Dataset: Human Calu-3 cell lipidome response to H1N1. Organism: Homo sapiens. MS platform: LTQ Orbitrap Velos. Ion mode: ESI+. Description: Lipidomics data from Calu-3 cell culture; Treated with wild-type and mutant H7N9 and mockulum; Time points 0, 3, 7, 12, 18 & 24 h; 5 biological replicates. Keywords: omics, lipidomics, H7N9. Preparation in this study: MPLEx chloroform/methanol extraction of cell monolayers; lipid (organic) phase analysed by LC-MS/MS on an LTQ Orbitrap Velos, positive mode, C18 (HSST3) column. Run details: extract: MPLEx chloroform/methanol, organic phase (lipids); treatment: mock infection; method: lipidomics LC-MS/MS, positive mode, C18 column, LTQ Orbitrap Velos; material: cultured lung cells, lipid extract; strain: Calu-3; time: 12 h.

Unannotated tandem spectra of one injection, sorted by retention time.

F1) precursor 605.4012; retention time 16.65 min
strong (>30%): 547.2527
medium (5-30%): 265.2421 509.3781 545.2155 587.4450 588.3088 597.0134
weak (<5%): 267.2050 531.4498

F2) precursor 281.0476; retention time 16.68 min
strong (>30%): 263.1564
medium (5-30%): 111.0705 169.1395 175.1505 191.1115 193.1828 221.2090 235.2545 245.2108 250.2646 253.2489 262.2385 264.2741 265.2038

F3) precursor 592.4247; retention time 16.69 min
strong (>30%): 133.0840 134.0874 291.2278 292.2311 293.2335
medium (5-30%): 90.0619 121.0630 165.0887 166.0920 177.1092 247.2022 248.2052 449.2577 575.3975

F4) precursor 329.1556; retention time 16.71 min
strong (>30%): 187.1091
medium (5-30%): 98.9830 227.1399 268.2598 269.1862
weak (<5%): 209.0927

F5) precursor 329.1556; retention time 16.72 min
strong (>30%): 187.0832 269.1703
medium (5-30%): 209.1570 227.1558 250.9908 252.9871 273.0843 311.2212

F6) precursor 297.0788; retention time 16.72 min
strong (>30%): 91.0530 95.0844 193.0981 205.0982 219.1135 279.2277 281.0466
medium (5-30%): 105.0685 109.0998 135.1150 181.0986 241.0587 243.2069 261.2171

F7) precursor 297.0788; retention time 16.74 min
strong (>30%): 279.1472 280.9735
medium (5-30%): 219.0269
weak (<5%): 261.2429

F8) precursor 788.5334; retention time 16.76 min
strong (>30%): 184.0703
medium (5-30%): 140.9052 250.9158 305.2635 338.1444 513.7166 603.5254 646.1780 788.5264
weak (<5%): 96.0230 336.0927 448.1211

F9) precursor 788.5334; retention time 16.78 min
strong (>30%): 603.5936 770.6182
medium (5-30%): 184.0979 485.3259 570.3488 670.2567 690.9048 692.9254 703.4614 710.1735 719.7478 725.3389 744.7842 752.6506

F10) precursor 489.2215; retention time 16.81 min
strong (>30%): 432.2349 433.3251
medium (5-30%): 376.2684 377.1613 431.0987 443.4290 471.2928 472.3952
weak (<5%): 401.1012

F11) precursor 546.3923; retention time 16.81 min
strong (>30%): 121.0631 133.0841 165.0886 248.2054 291.2278 292.2312
medium (5-30%): 122.0666 134.0874 147.0783 166.0918 177.1095 209.1142 247.2021 404.2305

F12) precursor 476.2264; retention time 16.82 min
strong (>30%): 431.1688
medium (5-30%): 133.0840 136.9980 155.0078 177.1096 193.0235 205.1282 215.1254 218.1351 243.1553 375.1078 417.2333 433.2229
weak (<5%): 199.1295

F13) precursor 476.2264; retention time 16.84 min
strong (>30%): 431.2108
medium (5-30%): 458.3337 459.3619
weak (<5%): 340.3436

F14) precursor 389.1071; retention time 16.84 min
strong (>30%): 333.0969
medium (5-30%): 277.0356

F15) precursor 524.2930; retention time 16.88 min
strong (>30%): 164.0061 339.2847 361.2690 383.2506 481.2260
medium (5-30%): 106.0486 120.9645 463.2075
weak (<5%): 145.9960

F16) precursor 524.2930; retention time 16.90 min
strong (>30%): 339.2642 481.2000 506.2822
medium (5-30%): 419.3157
weak (<5%): 463.2306

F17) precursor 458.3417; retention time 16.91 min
strong (>30%): 121.0630 133.0840 165.0884 209.1140 291.2275 315.1757
medium (5-30%): 147.0784 177.1094 227.1242 247.2020 271.1494 441.3143
weak (<5%): 338.2740

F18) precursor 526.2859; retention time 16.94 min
strong (>30%): 386.2718
medium (5-30%): 91.0529 93.0686 95.0844 98.9830 102.0900 119.0837 131.0836 181.0236 219.1708 355.2773 385.2679
weak (<5%): 124.9980 145.0986

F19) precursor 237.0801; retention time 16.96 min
strong (>30%): 116.9665 195.0332
medium (5-30%): 134.9767 237.0789

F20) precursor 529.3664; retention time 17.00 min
strong (>30%): 121.0630 133.0840 165.0884 247.2020 291.2277
medium (5-30%): 93.0687 104.1055 135.0785 147.0783 149.0937 163.1094 177.1091 184.0699 473.1790

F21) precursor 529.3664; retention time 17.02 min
strong (>30%): 335.2129 403.1637 511.2852
medium (5-30%): 133.0408 177.0544 221.1179 247.2051 291.2025 309.1583 317.2973 441.3199 471.2804 485.3958 512.3574

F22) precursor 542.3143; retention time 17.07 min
strong (>30%): 104.1057 483.2415
medium (5-30%): 146.9797 542.3137

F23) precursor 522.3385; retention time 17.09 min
strong (>30%): 104.1056 184.0706 185.0741 522.3378
medium (5-30%): 105.1088 186.0748 504.3281

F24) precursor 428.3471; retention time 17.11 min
strong (>30%): 98.9828 208.9500
medium (5-30%): 111.0425 129.0528 318.9175

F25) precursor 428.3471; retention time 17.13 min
strong (>30%): 318.9657
medium (5-30%): 208.9856 269.2406 270.2975 309.2323 410.2984 411.2291
weak (<5%): 288.3134 341.1079

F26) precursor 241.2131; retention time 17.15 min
strong (>30%): 209.1653
medium (5-30%): 191.2309 223.1635
weak (<5%): 195.1995 205.1907

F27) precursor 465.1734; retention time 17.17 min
strong (>30%): 258.9447 387.1667 409.1276 433.1800 447.3771
medium (5-30%): 212.9934 270.2417 271.2086 429.3470 430.4149 448.3437
weak (<5%): 285.0854 412.4347 446.2864

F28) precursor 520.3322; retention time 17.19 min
strong (>30%): 104.1057 184.0706
medium (5-30%): 502.3219 520.3321

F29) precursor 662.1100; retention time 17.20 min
strong (>30%): 170.1150 198.1093
medium (5-30%): 547.0472

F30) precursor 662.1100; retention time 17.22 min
strong (>30%): 198.0398
medium (5-30%): 170.0579 542.3528

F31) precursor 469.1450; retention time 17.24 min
strong (>30%): 409.1996 450.8472 451.4721 452.4197
medium (5-30%): 104.1255 184.0566 315.2478 324.1219 329.3781 369.1488 375.1589 407.3577 425.2256 426.4434

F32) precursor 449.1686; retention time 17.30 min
strong (>30%): 242.8920 393.0647 417.1476
medium (5-30%): 147.0163 279.1003 280.1295 335.1522 336.3804 337.2077 369.3172 392.1184 431.3430
weak (<5%): 440.1575 440.8150

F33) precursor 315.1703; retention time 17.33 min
strong (>30%): 116.9972
medium (5-30%): 193.0606 195.0641 297.1563

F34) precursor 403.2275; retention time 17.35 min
strong (>30%): 329.1883
medium (5-30%): 273.1114 283.3130 343.3112 348.7187 359.3200 361.2726 385.3110

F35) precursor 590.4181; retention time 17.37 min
strong (>30%): 121.0630 133.0840 165.0885 247.2019 291.2276
medium (5-30%): 135.0786 147.0783 149.0938 177.1093 209.1142 427.2993 447.2520
weak (<5%): 163.1091 191.1035

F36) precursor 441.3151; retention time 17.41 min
strong (>30%): 121.0632 133.0842 165.0887 247.2022 291.2281 315.1761
medium (5-30%): 147.0785 177.1098 209.1143 227.1243 271.1505 287.2328
weak (<5%): 149.0940

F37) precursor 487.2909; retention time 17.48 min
strong (>30%): 431.1838
medium (5-30%): 315.2218 375.1748 441.3317 442.3951
weak (<5%): 431.7961

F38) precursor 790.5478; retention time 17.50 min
strong (>30%): 605.5192 773.5856
medium (5-30%): 485.3190 606.4938 732.5330 747.1731 763.4355
weak (<5%): 506.4762

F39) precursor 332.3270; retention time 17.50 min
strong (>30%): 119.0842 332.3269
medium (5-30%): 212.2345
weak (<5%): 214.2500

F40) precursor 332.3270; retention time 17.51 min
strong (>30%): 119.0524 212.2012
medium (5-30%): 214.2075 290.2263

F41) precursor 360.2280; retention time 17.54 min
strong (>30%): 119.0838 320.8496
medium (5-30%): 91.0529 164.1407 229.9195 240.2648 263.1575 269.9616 271.9597 303.9355 304.9402 318.8508 319.8553 330.8459

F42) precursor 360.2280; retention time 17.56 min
strong (>30%): 315.1706 342.3403 343.2767
medium (5-30%): 119.1328 164.8847 240.2514 253.1829 271.1895 297.2464 300.2089 303.1989 304.2689 319.0303 325.0318

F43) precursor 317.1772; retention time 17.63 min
strong (>30%): 117.0683 118.0716
medium (5-30%): 91.0530 92.0563 119.0748

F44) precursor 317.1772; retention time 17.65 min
strong (>30%): 117.0258 118.0268 299.1065
medium (5-30%): 119.0505 194.0452 195.1374 196.0746 197.0947

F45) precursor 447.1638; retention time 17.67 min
strong (>30%): 447.1628
medium (5-30%): 147.1146 161.0338 179.0441 259.0093 335.0393 391.1013
weak (<5%): 159.0781 177.0284 215.1397 223.0485 241.0588 271.2003 279.1104

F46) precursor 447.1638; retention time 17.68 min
strong (>30%): 391.0969
medium (5-30%): 279.1402 335.0775

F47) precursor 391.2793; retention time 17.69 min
strong (>30%): 149.0211
medium (5-30%): 161.0338 167.0315 179.0443 335.0393

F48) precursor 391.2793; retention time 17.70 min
strong (>30%): 148.9267 279.1233
medium (5-30%): 71.0819 113.0331 166.9397 261.0061 335.0576 373.2193

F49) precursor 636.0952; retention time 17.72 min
strong (>30%): 601.0680 618.5873 619.2810
medium (5-30%): 573.1601 575.4177 617.6712

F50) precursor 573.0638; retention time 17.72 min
strong (>30%): 109.0632
medium (5-30%): 104.1056 105.0434 127.0735 133.0832 167.9768 184.0701 185.0740 283.2628 511.2101 517.0373 573.0635
weak (<5%): 186.0751

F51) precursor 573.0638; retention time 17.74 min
strong (>30%): 554.4886 555.5188
medium (5-30%): 427.3669 441.3565 472.3944 485.4573 489.1396 499.3225 511.3821 513.2606 517.2355 537.3260 556.4669 564.3044

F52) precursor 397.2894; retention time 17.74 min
strong (>30%): 121.0630 133.0840 165.0884 271.1499
medium (5-30%): 147.0781 177.1094 183.0988 209.1139 247.2019 291.2275
weak (<5%): 93.0686 227.1240

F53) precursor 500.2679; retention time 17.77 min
strong (>30%): 457.2258
medium (5-30%): 439.2154 500.2668

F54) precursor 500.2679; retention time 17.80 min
strong (>30%): 439.1923 457.2078
medium (5-30%): 482.2883

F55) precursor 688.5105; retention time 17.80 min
strong (>30%): 133.0841
medium (5-30%): 97.0999 117.0895 131.0685 177.1094

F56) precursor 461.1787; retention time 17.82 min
strong (>30%): 147.0185 321.0243 377.0863 405.1171
medium (5-30%): 165.0288 175.0129 175.0493 193.0595 241.0592 244.9941 273.0250 349.0553 433.1468

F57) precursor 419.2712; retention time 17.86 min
strong (>30%): 419.2758
medium (5-30%): 127.0666 275.1001 293.1204 363.1815 401.3578
weak (<5%): 85.0623 297.2053 331.2986 334.8561 339.2419 359.0815 375.1951 402.3249

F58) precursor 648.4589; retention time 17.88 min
strong (>30%): 133.0840 165.0885 261.2174 305.2430
medium (5-30%): 121.0631 147.0782 149.0938 177.1096 191.1050 209.1139 287.2327
weak (<5%): 131.0684 135.0782 221.1352

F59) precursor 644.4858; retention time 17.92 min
strong (>30%): 133.0841 177.1094
medium (5-30%): 117.0895 257.2432
weak (<5%): 97.1000

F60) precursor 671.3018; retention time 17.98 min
strong (>30%): 653.2827
medium (5-30%): 597.1701 615.2319

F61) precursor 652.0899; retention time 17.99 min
strong (>30%): 115.0737 143.0683
medium (5-30%): 133.0842 171.0627 184.0697 532.2373

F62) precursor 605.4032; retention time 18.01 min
strong (>30%): 95.0842 97.0998 109.0996 121.0995 123.1148 133.0839 135.1148 306.2460
medium (5-30%): 111.1152 121.0632 165.0885 261.2176 262.2207 305.2430

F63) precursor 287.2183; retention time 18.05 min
strong (>30%): 176.9631 269.2368
medium (5-30%): 255.2069 270.0938
weak (<5%): 159.0261 173.0032 213.0601

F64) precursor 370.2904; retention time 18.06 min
strong (>30%): 165.0884 195.0329 227.1241
medium (5-30%): 121.0630 133.0840 139.0735 328.0762 361.9578
weak (<5%): 138.9911

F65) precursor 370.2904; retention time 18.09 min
strong (>30%): 227.0997 353.2406
medium (5-30%): 352.3518

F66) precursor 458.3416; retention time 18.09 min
strong (>30%): 121.0631 133.0841 165.0885 209.1141 291.2278 315.1758
medium (5-30%): 135.0786 147.0786 149.0938 177.1095 227.1241 247.2021 271.1497 441.3165

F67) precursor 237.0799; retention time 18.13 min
strong (>30%): 116.9665 195.0333
medium (5-30%): 133.0631 134.9768 237.0804

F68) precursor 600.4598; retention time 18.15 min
strong (>30%): 133.0841
medium (5-30%): 97.0998 117.0893 177.1095

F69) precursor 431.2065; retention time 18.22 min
strong (>30%): 431.2049
medium (5-30%): 98.9829 208.9501 225.0406 225.0640
weak (<5%): 95.0244 117.0683 140.9845 161.0703 210.9470 281.1266 320.9144 337.1878 375.1682

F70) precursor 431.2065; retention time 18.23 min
strong (>30%): 224.9630 318.9076 320.8719 375.1403
medium (5-30%): 160.9607 208.9451 210.8871 311.1759 337.1417 413.2079
weak (<5%): 140.9977 165.0733 281.1676

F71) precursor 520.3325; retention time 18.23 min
strong (>30%): 104.1056 184.0705
medium (5-30%): 502.3212 520.3309

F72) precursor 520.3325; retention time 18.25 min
strong (>30%): 502.3962
medium (5-30%): 184.0193 461.4249 503.3203
weak (<5%): 520.3347

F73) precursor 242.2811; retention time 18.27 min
strong (>30%): 224.1398 225.1640
medium (5-30%): 142.1816 184.1070 197.2145 200.1555 206.1200 209.0686 210.1941
weak (<5%): 169.0568 225.9210

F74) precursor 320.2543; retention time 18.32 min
strong (>30%): 138.1684 302.2742
medium (5-30%): 166.1759 203.1652 220.1188 238.1692 260.0758 288.2195
weak (<5%): 185.1474 274.3150

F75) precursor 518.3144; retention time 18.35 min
strong (>30%): 146.9796 313.2690 459.2415
medium (5-30%): 518.3105

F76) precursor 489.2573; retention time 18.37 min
strong (>30%): 376.1689 377.1728 429.2299 430.2367 431.2033 445.2254 446.2297
medium (5-30%): 133.0847 176.9900 321.1091 325.2677 400.9823 427.2147 433.2319

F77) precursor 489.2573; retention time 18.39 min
strong (>30%): 429.3132 431.2227 432.3142 433.2439 471.3756 480.6623
medium (5-30%): 353.3354 376.2209 377.2692 427.3241 428.3380 446.2395 470.4446 472.3713

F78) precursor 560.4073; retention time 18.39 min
strong (>30%): 121.0630 133.0840 165.0885 261.2174 305.2432
medium (5-30%): 147.0784 177.1094 209.1138 315.1750 397.2884 403.2269
weak (<5%): 185.0776 349.2709 543.3792

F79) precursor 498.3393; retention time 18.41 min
strong (>30%): 184.0706 185.0742 186.0748
weak (<5%): 104.1057 365.0155

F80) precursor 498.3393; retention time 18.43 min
strong (>30%): 183.9870 184.9799 480.3339
medium (5-30%): 186.0403 478.3722 481.3705

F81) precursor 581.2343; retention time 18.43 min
strong (>30%): 525.1718 581.2336
medium (5-30%): 104.1057 239.0434 337.0183 393.0806 469.1107

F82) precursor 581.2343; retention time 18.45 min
strong (>30%): 525.2236
medium (5-30%): 526.2527 563.3530

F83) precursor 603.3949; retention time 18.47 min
strong (>30%): 146.9796 459.2413 518.3123
medium (5-30%): 95.0841 109.0997 121.0989 135.1161 203.0050 222.1267 236.7478 262.0768 313.2679 493.1214 543.1761

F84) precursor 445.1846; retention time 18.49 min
strong (>30%): 271.2200 335.1685 389.1246
medium (5-30%): 215.1091 241.1820 279.0714 333.0893 353.1702

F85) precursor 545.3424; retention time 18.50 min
strong (>30%): 485.1222 487.2281 499.4490 527.3632 528.3474
medium (5-30%): 312.8702 357.1115 383.3101 441.3817 459.3797 474.3301 486.2049 513.3857 515.0873

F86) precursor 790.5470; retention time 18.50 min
strong (>30%): 133.0841
medium (5-30%): 108.1035 117.0897 135.1731 172.7968 177.1097 184.0705 203.7990 244.9069 450.0566 472.4070 477.2680 496.0822 605.5424

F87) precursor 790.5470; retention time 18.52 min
strong (>30%): 591.3601 605.6849
medium (5-30%): 518.4049 772.6658 773.6057

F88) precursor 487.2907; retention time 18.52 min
strong (>30%): 319.1048 375.1667
medium (5-30%): 263.0433 281.1259

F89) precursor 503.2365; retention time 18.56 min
strong (>30%): 362.3807 485.3140 486.3827
medium (5-30%): 442.3577 471.5279
weak (<5%): 460.2961 475.7317

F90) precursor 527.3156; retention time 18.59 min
strong (>30%): 191.0627 398.1584 454.1747 510.3217
medium (5-30%): 509.6076

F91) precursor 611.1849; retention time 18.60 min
strong (>30%): 117.0084 259.0094 279.1103 356.0656 447.1629
medium (5-30%): 149.0343 165.0286 179.0443 181.0231 215.1395 223.0482 271.2015 355.0643 377.0853
